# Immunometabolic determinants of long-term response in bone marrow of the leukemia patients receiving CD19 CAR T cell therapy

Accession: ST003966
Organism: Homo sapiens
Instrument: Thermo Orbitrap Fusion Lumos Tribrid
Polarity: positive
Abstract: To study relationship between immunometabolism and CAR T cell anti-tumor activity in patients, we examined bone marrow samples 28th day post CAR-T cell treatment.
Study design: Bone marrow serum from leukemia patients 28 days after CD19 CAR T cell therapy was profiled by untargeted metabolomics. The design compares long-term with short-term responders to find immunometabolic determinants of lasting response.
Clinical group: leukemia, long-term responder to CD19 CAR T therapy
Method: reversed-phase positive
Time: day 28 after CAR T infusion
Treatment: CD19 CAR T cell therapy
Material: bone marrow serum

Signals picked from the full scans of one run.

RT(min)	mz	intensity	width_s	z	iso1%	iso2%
11.42	397.184	2.0e6	8	-	-	-
11.42	367.173	1.9e6	9	-	-	-
11.42	344.207	1.7e6	28	-	-	-
11.42	381.210	1.4e6	4	-	-	-
11.42	490.302	1.3e6	17	-	-	-
11.42	818.567	1.2e6	4	-	-	-
11.42	369.189	1.2e6	10	-	-	-
11.42	463.377	1.1e6	5	-	-	-
11.42	379.173	1.1e6	9	-	-	-
11.42	365.194	9.0e5	30	-	-	-
11.42	416.228	8.9e5	19	-	-	-
11.42	407.204	8.5e5	4	-	-	-
11.42	809.163	8.4e5	5	-	-	-
11.42	506.332	8.3e5	16	-	-	-
11.43	346.222	4.2e6	26	1	16	-
11.43	178.290	3.9e6	2	-	-	-
11.43	318.191	3.9e6	31	1	20	-
11.43	473.282	3.6e6	3	-	-	-
11.43	376.233	3.4e6	22	-	-	-
11.43	332.207	2.8e6	21	-	-	-
11.43	362.217	2.8e6	31	-	-	-
11.43	353.157	2.4e6	8	-	-	-
11.43	382.205	2.2e6	4	-	-	-
11.43	595.434	2.1e6	3	-	-	-
11.43	446.275	1.9e6	17	-	-	-
11.43	432.259	1.9e6	17	-	-	-
11.43	374.254	1.9e6	29	-	-	-
11.43	323.147	1.9e6	11	-	-	-
11.43	448.291	1.8e6	22	-	-	-
11.43	381.188	1.8e6	10	-	-	-
11.43	118.065	1.8e6	41	-	-	-
11.43	406.330	1.7e6	2	-	-	-
11.43	425.215	1.7e6	9	-	-	-
11.43	334.186	1.6e6	15	-	-	-
11.43	476.286	1.6e6	18	-	-	-
11.43	348.202	1.6e6	26	-	-	-
11.43	338.342	1.6e6	3	-	-	-
11.43	416.265	1.5e6	31	-	-	-
11.43	404.228	1.5e6	15	-	-	-
11.43	543.402	1.5e6	3	-	-	-
